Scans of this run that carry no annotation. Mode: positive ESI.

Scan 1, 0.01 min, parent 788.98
{539.0547, 100}, {495.1821, 47}, {744.9304, 46}, {512.1068, 11}, {701.0375, 9}

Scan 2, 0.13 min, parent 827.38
{533.1675, 100}, {680.2059, 73}, {783.1154, 60}, {658.2109, 50}, {550.3503, 36}, {739.1361, 28}, {534.2583, 27}, {636.3168, 24}, {784.1283, 23}, {740.1472, 11}, {577.1773, 9}, {701.9655, 8}, {551.6759, 6}, {555.2780, 5}

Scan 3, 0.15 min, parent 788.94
{539.0149, 100}, {495.1425, 50}, {744.9326, 46}, {701.0128, 11}, {512.1396, 11}

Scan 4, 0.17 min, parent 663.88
{539.0262, 100}, {414.3152, 53}, {641.0269, 12}, {641.9228, 12}, {654.1617, 7}, {642.9337, 6}, {540.9846, 6}, {251.1806, 5}, {533.2937, 5}, {619.1631, 5}, {431.1591, 5}, {645.2286, 5}

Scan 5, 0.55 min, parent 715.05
{692.5927, 100}, {697.2129, 84}, {611.3134, 76}, {706.2274, 59}, {693.2732, 55}, {670.9683, 42}, {589.6733, 28}, {707.0743, 25}, {705.2433, 22}, {694.1287, 18}, {691.3069, 18}, {700.0973, 17}, {696.2310, 16}, {612.2283, 14}, {689.0425, 14}, {652.9352, 13}, {701.2120, 13}, {672.2018, 12}, {698.3535, 12}, {702.1694, 11}, {708.2659, 10}, {687.0995, 10}, {709.5050, 10}, {699.2644, 9}, {676.7316, 9}, {669.8546, 9}, {682.7734, 8}, {685.9792, 8}

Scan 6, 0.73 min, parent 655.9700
{646.3406, 100}, {633.3395, 92}, {634.3358, 37}, {647.2727, 28}, {655.9688, 18}, {648.3463, 15}, {624.3538, 15}, {637.3105, 14}, {552.3368, 13}, {635.3699, 10}, {642.9366, 9}, {611.2138, 8}, {642.0214, 7}, {641.2903, 7}, {639.0055, 7}, {644.2361, 7}, {649.5668, 7}, {638.2050, 7}, {609.0876, 7}, {640.3718, 6}, {561.4579, 6}, {625.2755, 6}, {645.0531, 6}, {632.1897, 5}, {629.2732, 4}, {627.1613, 4}

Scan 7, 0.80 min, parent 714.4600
{691.9655, 100}, {697.1205, 38}, {704.9828, 34}, {692.8448, 29}, {670.2291, 25}, {706.0458, 23}, {699.1663, 23}, {611.2517, 20}, {589.2763, 19}, {696.3066, 18}, {700.1306, 13}, {611.9626, 13}, {588.4628, 12}, {712.9307, 12}, {703.4851, 11}, {671.1807, 11}, {707.4760, 10}, {610.5688, 8}, {695.4009, 8}, {687.2441, 8}, {646.4788, 7}, {645.4108, 7}, {701.2581, 6}, {685.5028, 6}, {688.8250, 6}, {702.0402, 5}, {682.9188, 5}, {679.3044, 5}

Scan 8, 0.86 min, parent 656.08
{646.3632, 100}, {633.3713, 92}, {634.3436, 34}, {647.4294, 27}, {558.1528, 26}, {641.6027, 19}, {624.3454, 15}, {637.1319, 13}, {643.7125, 12}, {635.2655, 11}, {530.2631, 11}, {609.0482, 10}, {611.1388, 10}, {648.2020, 9}, {642.6587, 9}, {638.1877, 9}, {639.0753, 9}, {552.0693, 7}, {625.4140, 7}, {644.7679, 7}, {612.4181, 7}, {649.5982, 6}, {552.7375, 6}, {561.3741, 5}, {640.5544, 5}, {650.8207, 5}

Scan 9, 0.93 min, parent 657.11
{635.0836, 100}, {633.9742, 71}, {647.3090, 66}, {648.2490, 58}, {649.1932, 36}, {639.2213, 33}, {613.1818, 24}, {611.3245, 24}, {643.8167, 23}, {636.2716, 22}, {638.3317, 20}, {642.0785, 19}, {559.0834, 17}, {612.3056, 15}, {642.9553, 15}, {641.0568, 14}, {531.2456, 14}, {629.0396, 13}, {625.1300, 12}, {644.7518, 12}, {640.1137, 12}, {630.2626, 11}, {553.2335, 11}, {645.8574, 10}, {626.0714, 10}, {558.0675, 10}, {637.2780, 9}, {651.2275, 8}

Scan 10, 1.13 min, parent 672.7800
{423.2030, 100}, {649.9171, 78}, {651.0615, 48}, {546.8209, 42}, {538.9969, 32}, {658.0762, 22}, {657.1682, 20}, {662.9340, 20}, {558.3087, 19}, {629.1241, 18}, {547.7861, 17}, {569.0398, 15}, {655.1393, 15}, {665.1944, 15}, {628.4316, 13}, {569.9188, 11}, {663.9078, 11}, {656.0782, 10}, {422.4982, 10}, {627.6359, 10}, {664.5730, 10}, {659.1780, 9}, {651.9904, 8}, {654.1406, 8}, {641.2035, 7}, {660.2862, 7}, {640.2737, 6}, {643.1104, 6}

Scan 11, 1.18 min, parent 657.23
{635.2250, 100}, {634.4659, 78}, {647.9268, 72}, {648.8640, 61}, {639.1395, 34}, {559.0004, 32}, {532.0729, 30}, {611.2045, 30}, {559.9003, 28}, {646.9236, 28}, {612.2867, 28}, {636.3124, 28}, {613.1605, 28}, {641.6376, 22}, {643.2017, 20}, {642.2720, 19}, {539.0954, 19}, {629.0025, 17}, {531.2081, 17}, {640.3912, 15}, {638.2021, 15}, {613.8862, 14}, {644.3390, 13}, {625.3275, 12}, {630.2089, 11}, {650.4043, 11}, {627.8165, 10}, {631.0352, 9}

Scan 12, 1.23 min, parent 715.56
{693.1545, 100}, {697.1554, 45}, {671.1266, 33}, {694.4037, 28}, {590.1667, 24}, {706.3956, 20}, {698.1234, 19}, {611.6163, 17}, {701.2137, 16}, {558.2360, 16}, {688.2014, 15}, {707.2670, 14}, {465.1662, 10}, {653.0908, 8}, {687.0785, 8}, {703.1366, 7}, {568.0859, 7}, {559.0845, 7}, {689.1304, 6}, {700.1862, 6}, {708.4180, 6}, {622.8733, 6}, {612.3234, 6}, {672.3494, 5}, {704.0571, 5}, {713.1160, 5}, {710.7616, 5}, {646.7973, 5}

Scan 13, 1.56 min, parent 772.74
{751.3427, 100}, {757.7147, 40}, {750.3132, 27}, {670.4949, 25}, {764.1448, 16}, {728.2034, 13}, {763.2067, 13}, {729.3904, 11}, {758.8407, 11}, {765.9652, 8}, {669.6802, 8}, {679.0892, 7}, {754.0640, 7}, {755.1804, 7}, {760.5010, 6}, {765.0170, 6}, {656.1716, 6}, {742.8041, 5}, {648.3015, 5}, {756.0770, 4}, {746.0994, 4}, {759.8464, 4}, {766.6154, 4}

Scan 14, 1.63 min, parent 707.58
{685.0070, 100}, {582.1775, 98}, {663.0603, 77}, {685.7994, 61}, {689.0962, 42}, {558.0972, 42}, {679.2186, 30}, {533.0656, 29}, {698.0721, 26}, {573.1418, 22}, {698.6866, 22}, {699.3406, 19}, {690.0694, 18}, {457.1776, 17}, {518.9294, 17}, {686.8252, 16}, {613.4064, 16}, {676.1095, 15}, {693.2234, 15}, {663.8734, 15}, {700.9707, 14}, {694.0922, 14}, {537.2880, 13}, {558.7524, 12}, {560.2577, 11}, {661.0528, 11}, {675.2060, 10}, {705.3242, 10}

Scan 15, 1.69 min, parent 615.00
{571.2413, 100}, {592.3136, 73}, {593.2775, 51}, {588.6606, 44}, {606.3805, 34}, {605.4169, 30}, {597.2419, 26}, {533.2014, 26}, {570.4380, 25}, {489.0938, 25}, {534.1898, 23}, {519.9968, 22}, {511.2676, 19}, {596.2524, 18}, {527.1631, 16}, {521.4119, 15}, {607.1568, 15}, {569.2138, 12}, {602.1196, 12}, {583.2168, 11}, {587.3092, 10}, {512.1166, 10}, {586.1001, 10}, {545.1062, 10}, {600.4696, 10}, {584.1321, 9}, {599.5574, 9}, {613.1203, 9}

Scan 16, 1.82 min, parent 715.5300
{693.0255, 100}, {697.0764, 46}, {693.9387, 42}, {671.2172, 29}, {706.2533, 29}, {590.2455, 28}, {707.3529, 26}, {698.1611, 22}, {701.1442, 20}, {589.6429, 19}, {700.0563, 16}, {611.9495, 13}, {687.1636, 11}, {689.0491, 11}, {670.5602, 10}, {694.8838, 9}, {623.2305, 9}, {612.8610, 9}, {708.5217, 9}, {672.2672, 9}, {611.2737, 9}, {679.2300, 8}, {702.4175, 7}, {683.3041, 7}, {643.3447, 6}, {465.0777, 6}, {690.0168, 6}, {533.2304, 6}

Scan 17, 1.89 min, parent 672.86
{650.3019, 100}, {547.2942, 73}, {423.0837, 44}, {657.2120, 43}, {651.1588, 43}, {558.3959, 31}, {546.5499, 31}, {649.5502, 25}, {651.9790, 25}, {628.9839, 24}, {658.0400, 24}, {663.2749, 22}, {665.0430, 21}, {655.2214, 19}, {568.9910, 16}, {539.1855, 15}, {664.1224, 14}, {540.1050, 14}, {628.1595, 13}, {658.8344, 13}, {654.3111, 11}, {641.0192, 11}, {627.5393, 10}, {569.6187, 10}, {662.3034, 10}, {656.0576, 9}, {666.0075, 9}, {548.2701, 7}

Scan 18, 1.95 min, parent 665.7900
{540.1816, 100}, {539.4343, 41}, {643.2562, 12}, {533.1223, 11}, {541.6548, 10}, {415.2282, 5}, {558.1416, 5}, {550.3655, 4}

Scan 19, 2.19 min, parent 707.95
{582.4178, 100}, {686.1562, 64}, {685.4812, 60}, {698.8737, 51}, {558.0460, 47}, {707.9594, 46}, {663.0706, 42}, {689.2830, 41}, {663.8639, 28}, {699.7119, 27}, {558.7976, 26}, {533.1462, 26}, {537.1899, 26}, {687.1479, 26}, {693.5541, 25}, {573.2495, 25}, {691.0603, 21}, {457.2104, 21}, {690.2318, 19}, {679.1371, 16}, {605.1617, 13}, {665.1525, 13}, {697.7594, 13}, {700.4911, 13}, {501.1668, 10}, {475.1413, 10}, {535.9644, 10}, {701.5587, 9}

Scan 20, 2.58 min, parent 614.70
{571.1543, 100}, {489.1073, 96}, {592.9698, 83}, {606.0143, 60}, {570.2417, 50}, {534.1345, 48}, {592.1251, 45}, {607.0026, 34}, {520.1470, 34}, {596.1814, 34}, {588.9985, 33}, {511.7055, 32}, {597.1403, 30}, {588.1378, 29}, {593.7577, 29}, {604.9911, 26}, {533.0769, 26}, {511.0953, 25}, {488.3708, 23}, {591.4469, 23}, {527.1517, 21}, {587.1086, 21}, {601.9985, 20}, {569.2555, 19}, {545.1865, 18}, {583.0463, 17}, {583.9379, 16}, {586.1251, 16}

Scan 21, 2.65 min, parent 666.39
{533.1125, 100}, {540.4236, 73}, {550.2876, 40}, {541.2332, 25}, {558.2140, 25}, {415.2500, 23}, {643.4216, 20}, {539.2905, 15}, {644.1984, 14}, {414.2582, 13}, {651.3244, 9}, {623.2017, 9}, {657.8914, 7}, {534.1372, 6}, {622.1958, 5}, {416.2523, 5}, {562.4776, 5}, {648.1838, 5}, {649.1903, 5}, {645.3406, 4}, {657.0475, 4}, {651.9948, 4}

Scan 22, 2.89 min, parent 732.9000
{607.3558, 100}, {710.8160, 50}, {710.0353, 50}, {689.1276, 22}, {688.2518, 15}, {715.1609, 12}, {706.9718, 9}, {363.1478, 8}, {711.7302, 7}, {501.0303, 6}, {722.8317, 5}, {672.2848, 5}, {671.1046, 5}, {724.8289, 5}, {511.1604, 5}, {687.3201, 5}, {694.0531, 5}, {697.1952, 4}

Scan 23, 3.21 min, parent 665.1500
{539.3894, 100}, {414.2538, 90}, {540.1821, 36}, {415.2242, 22}, {642.9260, 21}, {533.2144, 9}, {431.3002, 8}, {643.7943, 7}, {656.8580, 6}, {641.8716, 6}, {650.9338, 5}, {251.1905, 5}, {647.1388, 4}, {651.8448, 4}, {558.3480, 4}, {656.1065, 4}

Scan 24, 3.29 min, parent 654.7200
{646.3488, 100}, {633.1203, 56}, {633.8693, 44}, {558.0833, 43}, {645.1561, 28}, {632.2950, 26}, {624.3373, 23}, {551.1623, 19}, {530.0504, 14}, {611.1596, 13}, {637.0217, 13}, {534.1786, 12}, {636.1555, 12}, {550.3267, 11}, {638.0024, 11}, {648.4526, 11}, {630.9098, 11}, {639.4045, 10}, {640.5173, 9}, {653.1384, 8}, {642.0133, 8}, {609.1435, 7}, {631.6160, 7}, {558.9827, 6}, {626.2013, 6}, {560.5844, 6}, {642.9498, 6}, {641.2416, 6}

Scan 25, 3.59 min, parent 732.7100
{607.3399, 100}, {710.0414, 54}, {710.7992, 45}, {688.9626, 19}, {715.0978, 13}, {688.1761, 11}, {706.7938, 10}, {363.1789, 8}, {719.2490, 6}, {697.3254, 5}, {723.1429, 5}, {672.2997, 5}, {694.4996, 4}, {501.2078, 4}

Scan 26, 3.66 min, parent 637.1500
{581.2191, 100}, {533.3134, 21}, {525.2766, 12}, {614.2938, 7}

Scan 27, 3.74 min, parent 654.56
{633.2766, 100}, {646.1250, 66}, {631.9553, 43}, {558.1570, 30}, {551.0012, 26}, {646.7314, 24}, {534.0846, 20}, {645.2083, 19}, {637.2886, 19}, {636.2451, 18}, {638.9958, 15}, {640.1056, 12}, {624.0668, 12}, {630.8932, 11}, {648.8693, 11}, {530.0165, 10}, {640.8732, 9}, {552.0468, 9}, {611.0394, 9}, {642.3887, 9}, {609.1161, 9}, {610.1534, 8}, {647.8806, 8}, {624.8204, 8}, {627.0637, 6}, {560.5420, 6}, {558.8525, 5}, {638.0947, 5}

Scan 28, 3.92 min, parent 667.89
{533.1054, 100}, {542.0258, 66}, {542.9229, 50}, {534.1052, 32}, {647.1435, 30}, {550.0770, 27}, {645.2590, 18}, {558.3158, 16}, {623.1226, 14}, {550.8478, 12}, {638.0660, 9}, {646.2056, 8}, {539.0667, 8}, {551.6052, 8}, {650.4351, 7}, {649.1318, 7}, {644.3179, 7}, {658.2843, 6}, {600.1967, 5}, {659.3219, 4}, {576.9263, 4}, {653.2573, 4}, {549.0117, 4}, {559.2262, 4}, {624.0619, 4}

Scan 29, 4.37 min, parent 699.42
{677.3179, 100}, {681.1680, 11}, {533.1654, 9}, {655.0316, 8}, {676.5543, 7}, {690.7819, 7}, {689.8824, 6}, {684.2390, 6}, {574.1656, 5}, {670.9376, 4}

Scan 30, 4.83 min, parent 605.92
{561.2374, 100}, {583.1312, 77}, {583.8778, 61}, {597.1252, 58}, {584.8538, 41}, {587.1527, 40}, {582.1439, 40}, {596.2815, 34}, {560.5276, 34}, {598.2097, 33}, {577.0758, 33}, {592.1650, 30}, {562.2048, 29}, {590.4738, 27}, {559.1255, 27}, {563.1639, 24}, {588.2621, 23}, {599.5605, 23}, {589.0935, 22}, {594.1264, 19}, {573.1974, 18}, {355.2027, 17}, {579.0083, 17}, {574.0740, 16}, {593.1978, 16}, {591.3317, 15}, {600.8992, 14}, {529.0818, 13}

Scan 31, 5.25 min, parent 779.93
{758.1101, 100}, {757.2482, 35}, {770.2189, 31}, {761.1088, 30}, {758.8176, 21}, {762.2283, 20}, {548.3269, 19}, {735.2170, 18}, {676.9283, 18}, {771.9316, 14}, {771.1277, 12}, {764.9738, 12}, {765.6228, 10}, {763.0898, 8}, {759.9182, 8}, {764.3434, 7}, {766.4572, 7}, {573.3403, 7}, {767.9535, 6}, {736.1835, 6}, {773.7184, 6}, {767.3168, 5}, {547.6453, 5}, {654.1096, 5}, {529.0876, 5}, {753.8969, 5}, {753.0681, 5}, {769.0562, 5}

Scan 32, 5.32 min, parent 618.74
{597.2048, 100}, {596.2645, 94}, {610.2738, 78}, {609.2540, 76}, {606.2379, 53}, {600.2175, 46}, {611.2932, 41}, {603.7347, 36}, {574.2817, 33}, {605.3063, 29}, {601.0781, 29}, {603.0635, 28}, {592.0773, 27}, {617.1431, 25}, {589.0723, 21}, {575.3681, 19}, {613.9282, 18}, {598.8055, 18}, {608.1571, 17}, {515.2118, 17}, {493.1458, 16}, {595.0747, 16}, {604.4402, 16}, {601.8663, 15}, {590.4760, 14}, {614.6880, 14}, {582.7853, 14}, {586.9184, 14}

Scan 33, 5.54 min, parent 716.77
{694.2704, 100}, {695.1124, 36}, {698.2574, 29}, {699.1324, 27}, {673.1368, 25}, {707.2552, 25}, {708.2488, 23}, {695.9195, 19}, {672.0316, 16}, {701.3254, 16}, {702.1669, 13}, {709.0575, 13}, {703.8267, 11}, {591.3260, 11}, {690.9382, 11}, {688.9362, 11}, {712.6642, 11}, {706.2008, 9}, {687.9921, 9}, {704.9873, 8}, {690.0406, 8}, {558.3365, 8}, {709.7644, 6}, {559.3505, 6}, {700.1321, 6}, {670.5807, 6}, {573.2608, 5}, {656.2279, 5}

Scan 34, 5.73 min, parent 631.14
{539.0312, 100}, {608.3039, 16}, {587.1609, 15}, {558.1940, 11}, {609.2532, 10}, {541.1700, 10}, {622.3108, 7}, {349.1108, 7}, {586.3300, 6}, {451.1131, 6}, {615.8747, 6}, {613.1537, 6}, {607.3661, 5}, {506.3168, 5}, {610.2838, 4}, {612.2737, 4}, {381.1919, 4}

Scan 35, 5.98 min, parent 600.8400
{578.2266, 100}, {556.1508, 30}, {579.1989, 30}, {557.1757, 25}, {587.2028, 24}, {591.0273, 21}, {591.7810, 20}, {574.0783, 18}, {577.1227, 17}, {583.1158, 16}, {592.8796, 14}, {582.1880, 13}, {555.1520, 9}, {586.3672, 8}, {207.0647, 7}, {585.1976, 7}, {573.0483, 7}, {574.9932, 7}, {569.2610, 6}, {599.0668, 6}, {588.1138, 5}, {580.0850, 5}, {475.3716, 5}, {589.8171, 4}, {583.9645, 4}, {570.1328, 4}, {554.1279, 4}, {571.0480, 4}

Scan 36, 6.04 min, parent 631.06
{539.0200, 100}, {608.2954, 18}, {587.1066, 15}, {558.1351, 13}, {609.4161, 10}, {613.1097, 8}, {349.0871, 8}, {586.2319, 8}, {541.1559, 6}, {451.0382, 5}, {505.8284, 4}, {381.1169, 4}, {408.7892, 4}, {469.0887, 4}

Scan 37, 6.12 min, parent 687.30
{664.8450, 100}, {561.8043, 49}, {642.9043, 44}, {560.9498, 17}, {665.8101, 12}, {677.8474, 8}, {678.8817, 7}, {517.3189, 7}, {583.9153, 6}, {668.9819, 6}, {553.1677, 5}

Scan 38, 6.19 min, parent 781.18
{758.7650, 100}, {549.1871, 33}, {763.1971, 19}, {548.3454, 10}, {677.4594, 9}, {772.2759, 8}, {759.9073, 7}, {736.9525, 5}, {766.0444, 5}, {678.2260, 4}

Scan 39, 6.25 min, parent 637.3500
{581.2036, 100}, {533.5508, 22}, {525.2280, 11}, {534.3220, 7}, {615.2510, 7}, {614.4846, 5}, {592.9631, 4}, {564.8152, 4}, {547.0700, 4}

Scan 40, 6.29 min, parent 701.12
{678.8650, 100}, {495.1327, 98}, {701.1183, 22}, {679.8801, 18}, {691.9368, 18}, {683.0702, 13}, {512.8357, 13}, {657.1101, 13}, {692.8318, 12}, {512.0699, 11}, {688.8525, 10}, {575.8218, 9}, {597.6547, 7}, {685.8256, 7}, {694.8173, 7}, {674.1539, 5}, {621.5302, 5}, {511.4406, 5}, {682.3013, 5}, {419.3759, 4}, {607.2637, 4}, {695.8473, 4}

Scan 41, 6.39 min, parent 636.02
{533.2286, 100}, {614.3331, 22}, {613.2485, 17}, {626.3056, 16}, {627.2971, 12}, {591.1954, 11}, {617.1401, 11}, {618.1599, 9}, {543.1758, 7}, {620.5356, 6}, {619.1273, 6}, {615.1891, 6}, {563.8822, 5}, {628.2707, 5}, {621.5168, 5}, {550.1923, 5}, {622.6630, 5}, {546.1500, 5}

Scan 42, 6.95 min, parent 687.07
{664.7755, 100}, {561.7257, 52}, {642.8295, 40}, {560.9308, 23}, {678.2986, 11}, {669.1447, 8}, {583.5305, 7}, {517.3318, 7}, {665.9009, 5}, {553.1067, 5}, {672.4324, 5}

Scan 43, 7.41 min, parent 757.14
{655.1276, 100}, {736.1091, 20}, {646.1404, 12}, {664.0229, 6}, {739.1046, 5}, {633.1563, 4}

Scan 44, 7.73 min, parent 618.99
{574.2018, 100}, {597.1775, 93}, {600.3081, 72}, {558.3625, 68}, {596.1684, 64}, {575.2549, 63}, {601.3560, 61}, {501.4224, 60}, {559.2179, 30}, {493.7795, 30}, {604.0176, 28}, {543.1996, 26}, {492.9403, 26}, {572.3459, 25}, {591.3564, 24}, {551.3912, 22}, {499.3002, 22}, {547.2296, 20}, {610.1035, 19}, {571.6701, 19}, {592.3911, 18}, {587.2056, 17}, {611.3521, 16}, {606.1041, 16}, {602.2389, 15}, {582.2782, 15}, {598.1647, 15}, {586.2424, 14}

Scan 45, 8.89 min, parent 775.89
{731.1693, 100}, {543.3087, 76}, {757.2988, 75}, {759.2216, 44}, {732.0682, 44}, {758.1161, 40}, {650.1538, 34}, {547.2150, 26}, {733.2163, 25}, {525.2628, 24}, {542.6667, 21}, {560.9882, 19}, {743.3966, 18}, {766.4940, 15}, {747.2113, 15}, {755.8448, 15}, {767.2452, 15}, {753.6050, 15}, {651.0351, 14}, {765.6067, 12}, {762.0935, 11}, {717.2386, 10}, {763.0713, 10}, {685.6174, 10}, {526.0219, 10}, {768.1268, 9}, {629.1485, 9}, {715.0673, 9}

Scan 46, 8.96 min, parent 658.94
{640.2590, 100}, {612.3828, 97}, {578.3742, 82}, {636.7997, 79}, {641.1831, 78}, {503.3430, 74}, {614.2649, 60}, {636.1101, 48}, {648.8768, 40}, {630.2520, 39}, {650.6168, 35}, {532.9071, 31}, {527.0451, 30}, {615.1562, 26}, {519.5058, 25}, {629.6143, 24}, {579.2982, 23}, {479.1961, 22}, {649.9992, 22}, {534.0505, 21}, {437.1014, 18}, {638.0546, 17}, {577.3802, 17}, {391.1387, 16}, {622.2836, 16}, {596.4519, 16}, {613.4639, 16}, {540.2114, 16}

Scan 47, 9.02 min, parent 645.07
{627.3578, 100}, {600.2684, 92}, {626.3061, 82}, {601.2568, 80}, {622.7096, 41}, {488.3598, 40}, {599.3339, 37}, {613.2262, 34}, {621.7915, 30}, {459.3160, 30}, {625.5600, 29}, {537.1435, 29}, {542.7921, 25}, {623.5995, 24}, {616.3400, 22}, {519.2709, 21}, {505.3464, 21}, {489.3560, 19}, {614.3047, 19}, {395.1906, 18}, {629.3603, 17}, {541.2834, 17}, {412.9868, 17}, {635.2125, 16}, {555.7874, 15}, {583.2539, 15}, {532.1896, 15}, {483.3184, 15}

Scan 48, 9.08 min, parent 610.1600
{565.9687, 100}, {565.2317, 96}, {564.2974, 93}, {587.4420, 69}, {547.1885, 58}, {563.0286, 46}, {581.8658, 41}, {581.2262, 33}, {591.8840, 26}, {493.3098, 24}, {591.1078, 21}, {567.1156, 21}, {580.6186, 19}, {582.8811, 19}, {378.1186, 18}, {577.2402, 18}, {592.4841, 16}, {536.6838, 15}, {588.3502, 15}, {359.0485, 14}, {453.4506, 14}, {537.5629, 13}, {470.4376, 12}, {377.1252, 12}, {496.2610, 11}, {602.0295, 11}, {469.5706, 10}, {579.4834, 10}

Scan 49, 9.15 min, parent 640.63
{533.0582, 100}, {622.3317, 33}, {550.2758, 30}, {618.0900, 21}, {549.4532, 17}, {515.3048, 15}, {596.2709, 13}, {548.1133, 9}, {565.9883, 9}, {595.6234, 9}, {584.2515, 8}, {594.0480, 7}, {568.1223, 7}, {619.6420, 6}, {597.2687, 5}, {561.3680, 5}, {553.1154, 5}, {534.1868, 4}, {567.2465, 4}, {612.4476, 4}

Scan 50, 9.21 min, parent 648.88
{398.3018, 100}, {630.2621, 55}, {530.3702, 53}, {604.2905, 33}, {631.3473, 30}, {399.2674, 28}, {523.0666, 26}, {602.0694, 21}, {626.2989, 19}, {558.1562, 19}, {416.1917, 18}, {415.3479, 14}, {603.0963, 14}, {559.1719, 14}, {529.5232, 12}, {627.3019, 12}, {617.2248, 10}, {417.1879, 10}, {601.2819, 9}, {574.3809, 9}, {586.3254, 9}, {547.1744, 9}, {618.7703, 8}, {616.1913, 7}, {551.2441, 7}, {533.2169, 7}, {648.8881, 6}, {639.6674, 6}

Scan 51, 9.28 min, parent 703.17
{569.2247, 100}, {453.1316, 49}, {685.1207, 30}, {497.1134, 22}, {496.1380, 11}, {470.8100, 9}, {425.1028, 8}, {289.0977, 7}, {551.1965, 7}, {659.2417, 7}, {495.0985, 5}, {331.1984, 5}, {513.6755, 4}

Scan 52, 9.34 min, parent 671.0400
{537.2028, 100}, {652.3616, 88}, {626.1852, 82}, {653.2472, 80}, {627.2012, 63}, {648.1484, 62}, {545.3391, 53}, {648.7737, 49}, {439.2131, 45}, {581.0461, 44}, {438.2448, 39}, {639.1879, 36}, {613.3198, 34}, {650.1506, 30}, {437.2603, 30}, {553.5538, 26}, {544.5512, 24}, {546.4077, 24}, {536.2616, 23}, {554.4819, 23}, {625.1428, 22}, {656.6809, 21}, {558.1681, 21}, {552.3750, 21}, {539.0333, 21}, {649.5028, 21}, {562.5370, 20}, {638.2339, 20}

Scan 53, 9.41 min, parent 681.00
{524.1741, 100}, {658.2371, 55}, {555.2914, 32}, {523.1569, 28}, {636.1171, 25}, {636.9895, 23}, {533.2157, 18}, {663.1786, 15}, {662.1706, 13}, {659.1085, 13}, {556.4566, 13}, {550.1992, 9}, {634.8879, 9}, {532.1111, 9}, {568.0949, 8}, {659.8116, 8}, {577.2887, 8}, {671.8123, 6}, {534.0812, 6}, {554.1779, 6}, {448.3163, 6}, {668.1239, 5}, {531.2537, 5}, {430.4068, 5}, {643.9646, 5}, {566.5808, 5}, {610.7750, 4}, {648.2534, 4}

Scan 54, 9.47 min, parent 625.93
{535.1498, 100}, {552.2000, 42}, {537.1789, 15}, {533.0968, 13}, {534.1354, 12}, {536.2136, 10}, {581.2094, 9}, {550.4535, 6}, {607.1729, 5}, {554.1768, 5}

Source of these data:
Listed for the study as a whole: Pseudoalteromonas sp OT59, Penicillium citrinum
Acquired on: LTQ FT
Data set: Interaction between Pseudoalteromonas sp OT59 and Penicillium citrinum
